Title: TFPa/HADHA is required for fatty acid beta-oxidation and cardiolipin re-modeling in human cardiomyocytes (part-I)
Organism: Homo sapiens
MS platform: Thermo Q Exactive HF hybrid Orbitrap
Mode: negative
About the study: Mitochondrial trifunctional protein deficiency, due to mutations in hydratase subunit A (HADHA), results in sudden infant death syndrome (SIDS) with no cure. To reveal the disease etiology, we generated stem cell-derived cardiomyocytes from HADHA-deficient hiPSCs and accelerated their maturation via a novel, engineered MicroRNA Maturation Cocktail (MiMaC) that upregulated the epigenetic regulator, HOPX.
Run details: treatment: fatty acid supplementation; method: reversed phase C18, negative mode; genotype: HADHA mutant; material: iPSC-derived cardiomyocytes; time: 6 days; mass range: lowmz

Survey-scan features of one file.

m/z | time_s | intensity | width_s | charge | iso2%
113.060 | 510 | 1.5e5 | 3 | - | -
150.001 | 510 | 1.4e5 | 10 | - | -
212.101 | 510 | 1.5e5 | 6 | - | -
383.175 | 511 | 2.2e5 | 13 | 1 | -
577.415 | 511 | 2.1e5 | 9 | 1 | -
778.596 | 511 | 1.9e5 | 7 | 1 | -
763.578 | 511 | 1.7e5 | 13 | 1 | -
821.643 | 511 | 1.6e5 | 3 | - | -
212.926 | 511 | 1.9e5 | 11 | - | -
297.243 | 511 | 1.5e5 | 4 | - | -
563.399 | 511 | 1.4e5 | 4 | - | -
114.935 | 512 | 2.3e5 | 5 | - | -
806.627 | 512 | 2.1e5 | 8 | 1 | -
507.376 | 512 | 3.4e5 | 12 | 1 | -
820.644 | 512 | 2.6e5 | 11 | - | -
473.283 | 512 | 2.3e5 | 16 | - | -
620.465 | 512 | 2.1e5 | 12 | - | -
345.138 | 512 | 2.1e5 | 17 | - | -
208.350 | 512 | 1.6e5 | 14 | - | -
171.138 | 512 | 1.5e5 | 9 | - | -
891.680 | 512 | 1.5e5 | 4 | - | -
341.128 | 512 | 1.2e5 | 9 | - | -
144.019 | 512 | 1.4e5 | 2 | - | -
212.020 | 513 | 7.6e5 | 3 | - | -
123.055 | 514 | 1.3e5 | 9 | - | -
329.191 | 514 | 1.7e5 | 10 | - | -
136.891 | 515 | 2.8e5 | 4 | - | -
417.322 | 515 | 1.8e5 | 10 | - | -
263.950 | 515 | 1.7e5 | 4 | - | -
115.919 | 515 | 8.4e5 | 6 | - | -
139.006 | 515 | 7.5e5 | 39 | - | -
403.307 | 515 | 1.8e5 | 3 | - | -
508.350 | 515 | 1.3e5 | 13 | - | -
303.233 | 515 | 1.3e5 | 6 | - | -
116.920 | 516 | 1.6e5 | 11 | - | -
753.549 | 516 | 1.2e5 | 5 | - | -
114.935 | 517 | 2.3e5 | 5 | - | -
215.897 | 517 | 1.6e5 | 28 | - | -
146.965 | 518 | 7.3e5 | 5 | - | -
212.925 | 518 | 2.1e5 | 4 | - | -
208.353 | 518 | 1.5e5 | 5 | - | -
212.052 | 518 | 1.8e5 | 14 | - | -
158.938 | 518 | 1.4e5 | 8 | - | -
165.040 | 519 | 9.9e5 | 3 | 1 | -
507.515 | 519 | 9.3e5 | 4 | 1 | 8
223.028 | 519 | 5.1e5 | 3 | - | -
240.058 | 519 | 2.3e5 | 3 | - | -
395.266 | 519 | 1.5e5 | 11 | - | -
212.928 | 519 | 1.3e5 | 5 | - | -
241.056 | 519 | 1.7e5 | 3 | - | -
481.331 | 519 | 1.6e5 | 14 | - | -
291.007 | 519 | 1.5e5 | 11 | - | -
192.958 | 520 | 1.2e5 | 10 | - | -
115.919 | 520 | 8.3e5 | 4 | - | -
160.973 | 520 | 1.9e5 | 14 | - | -
194.988 | 520 | 1.3e5 | 7 | - | -
121.943 | 520 | 1.2e5 | 7 | - | -
112.984 | 520 | 8.1e5 | 4 | - | -
212.018 | 520 | 8.0e5 | 14 | - | -
178.061 | 520 | 1.7e5 | 39 | - | -
243.953 | 521 | 1.4e5 | 5 | - | -
344.979 | 521 | 1.2e5 | 5 | - | -
115.919 | 521 | 9.4e5 | 13 | - | -
116.971 | 522 | 2.1e5 | 12 | - | -
129.975 | 522 | 1.3e5 | 9 | - | -
680.657 | 522 | 1.2e5 | 3 | - | -
146.965 | 522 | 1.0e6 | 7 | - | -
116.927 | 522 | 7.1e5 | 7 | - | -
119.946 | 522 | 2.8e5 | 12 | - | -
750.503 | 522 | 2.3e5 | 6 | 2 | -
262.976 | 522 | 1.3e5 | 8 | - | -
143.990 | 523 | 1.7e5 | 10 | - | -
370.244 | 523 | 1.3e5 | 13 | - | -
212.056 | 523 | 2.7e5 | 7 | - | -
220.020 | 523 | 2.2e5 | 14 | - | -
116.927 | 524 | 6.7e5 | 13 | - | -
417.322 | 524 | 1.7e5 | 18 | - | -
102.931 | 524 | 1.3e5 | 13 | - | -
780.568 | 524 | 1.3e5 | 4 | - | -
114.935 | 524 | 2.2e5 | 5 | - | -
212.926 | 524 | 2.0e5 | 5 | - | -
352.978 | 524 | 1.3e5 | 8 | - | -
211.228 | 524 | 1.9e5 | 3 | - | -
212.065 | 525 | 8.7e5 | 79 | - | -
211.229 | 525 | 1.6e5 | 5 | - | -
150.001 | 525 | 1.2e5 | 4 | - | -
763.578 | 526 | 1.4e5 | 11 | - | -
134.894 | 526 | 8.5e5 | 5 | - | -
712.487 | 526 | 3.4e5 | 5 | 2 | -
136.891 | 526 | 2.9e5 | 3 | - | -
345.138 | 526 | 2.1e5 | 10 | - | -
806.627 | 526 | 1.6e5 | 9 | - | -
269.212 | 527 | 1.6e5 | 5 | - | -
465.326 | 527 | 1.2e5 | 9 | - | -
294.179 | 528 | 1.6e5 | 11 | - | -
866.704 | 528 | 1.2e5 | 4 | - | -
212.129 | 528 | 7.2e5 | 6 | - | -
114.935 | 528 | 2.2e5 | 6 | - | -
909.699 | 528 | 1.9e5 | 5 | 1 | -
899.671 | 528 | 1.3e5 | 3 | - | -
212.059 | 530 | 4.2e5 | 68 | - | -
777.593 | 530 | 2.1e5 | 9 | 1 | -
493.359 | 530 | 2.0e5 | 10 | 1 | -
820.643 | 530 | 2.0e5 | 13 | - | -
339.233 | 530 | 1.4e5 | 12 | - | -
256.083 | 530 | 1.3e5 | 4 | - | -
212.132 | 531 | 8.1e5 | 14 | - | -
214.080 | 531 | 5.8e5 | 54 | - | -
211.226 | 531 | 1.8e5 | 2 | - | -
208.353 | 531 | 1.6e5 | 24 | - | -
239.095 | 531 | 1.4e5 | 6 | - | -
211.229 | 531 | 2.1e5 | 5 | - | -
139.006 | 531 | 7.2e5 | 31 | - | -
605.447 | 531 | 1.4e5 | 8 | - | -
185.081 | 531 | 1.3e5 | 10 | - | -
341.128 | 531 | 1.3e5 | 3 | - | -
273.135 | 531 | 1.2e5 | 3 | - | -
819.641 | 532 | 3.5e5 | 11 | - | -
116.024 | 532 | 2.2e5 | 34 | - | -
405.304 | 532 | 1.8e5 | 11 | - | -
255.073 | 532 | 1.5e5 | 8 | - | -
111.019 | 532 | 1.4e5 | 8 | - | -
290.969 | 532 | 1.4e5 | 3 | - | -
146.024 | 532 | 1.4e5 | 7 | - | -
738.503 | 532 | 4.3e5 | 8 | 2 | -
507.375 | 532 | 2.6e5 | 11 | - | -
805.624 | 532 | 2.3e5 | 9 | - | -
619.462 | 532 | 2.0e5 | 9 | - | -
473.283 | 532 | 2.0e5 | 6 | 1 | -
383.175 | 532 | 1.5e5 | 12 | - | -
143.990 | 532 | 1.3e5 | 4 | - | -
369.159 | 532 | 1.2e5 | 9 | - | -
212.020 | 534 | 7.8e5 | 4 | - | -
112.984 | 536 | 8.3e5 | 13 | - | -
212.097 | 536 | 1.4e5 | 10 | - | -
101.932 | 536 | 5.5e5 | 8 | - | -
146.035 | 536 | 1.4e5 | 3 | - | -
394.263 | 537 | 9.7e5 | 73 | - | -
223.028 | 537 | 3.5e5 | 4 | - | -
481.331 | 537 | 2.7e5 | 8 | - | -
508.350 | 537 | 2.0e5 | 2 | - | -
795.596 | 537 | 1.6e5 | 7 | - | -
215.898 | 537 | 1.6e5 | 20 | - | -
158.938 | 537 | 1.5e5 | 3 | - | -
439.284 | 537 | 1.5e5 | 3 | - | -
509.353 | 537 | 1.4e5 | 3 | - | -
112.984 | 537 | 9.4e5 | 2 | - | -
313.079 | 537 | 7.3e5 | 4 | - | -
114.935 | 537 | 2.2e5 | 4 | - | -
241.056 | 537 | 1.6e5 | 3 | - | -
315.075 | 537 | 1.6e5 | 3 | - | -
240.059 | 537 | 1.5e5 | 3 | - | -
192.958 | 537 | 1.2e5 | 9 | - | -
208.350 | 538 | 1.4e5 | 3 | - | -
165.040 | 539 | 7.4e5 | 4 | - | -
314.079 | 539 | 1.5e5 | 3 | - | -
212.131 | 539 | 8.1e5 | 10 | 1 | -
109.039 | 539 | 3.2e5 | 40 | - | -
122.035 | 539 | 1.9e5 | 24 | - | -
751.511 | 540 | 1.3e5 | 2 | - | -
245.068 | 540 | 1.4e5 | 14 | - | -
291.008 | 541 | 2.2e5 | 3 | - | -
212.021 | 542 | 6.1e5 | 13 | 1 | -
212.927 | 542 | 1.7e5 | 5 | - | -
212.924 | 543 | 1.4e5 | 3 | - | -
172.993 | 543 | 1.4e5 | 5 | - | -
140.985 | 544 | 1.4e5 | 22 | - | -
212.100 | 544 | 1.4e5 | 5 | - | -
395.266 | 546 | 2.0e5 | 13 | - | -
105.045 | 546 | 1.2e5 | 4 | - | -
713.495 | 546 | 2.4e5 | 5 | 2 | -
132.056 | 547 | 3.1e5 | 224 | - | -
211.227 | 547 | 2.2e5 | 5 | - | -
473.282 | 547 | 1.4e5 | 3 | - | -
109.039 | 547 | 3.5e5 | 67 | - | -
339.233 | 547 | 1.6e5 | 3 | - | -
383.175 | 547 | 1.4e5 | 12 | - | -
211.230 | 548 | 1.7e5 | 4 | - | -
726.504 | 548 | 5.1e5 | 5 | 2 | -
359.154 | 548 | 1.6e5 | 14 | - | -
212.097 | 548 | 1.4e5 | 5 | - | -
208.354 | 549 | 1.4e5 | 5 | - | -
389.291 | 549 | 1.3e5 | 4 | - | -
212.018 | 549 | 8.6e5 | 14 | - | -
134.046 | 549 | 1.3e5 | 2 | - | -
212.128 | 550 | 6.0e5 | 3 | - | -
112.984 | 551 | 9.6e5 | 13 | - | -
212.015 | 551 | 5.0e5 | 2 | - | -
212.052 | 551 | 1.2e5 | 2 | - | -
739.512 | 551 | 1.5e5 | 4 | - | -
822.615 | 551 | 1.4e5 | 8 | - | -
215.899 | 553 | 1.4e5 | 7 | - | -
212.136 | 553 | 1.4e5 | 4 | - | -
114.935 | 554 | 2.4e5 | 18 | - | -
507.375 | 554 | 2.7e5 | 7 | - | -
805.625 | 554 | 2.2e5 | 5 | - | -
577.415 | 554 | 1.3e5 | 4 | - | -
620.465 | 554 | 1.3e5 | 4 | - | -
112.984 | 554 | 9.8e5 | 2 | - | -
132.019 | 554 | 4.3e5 | 71 | - | -
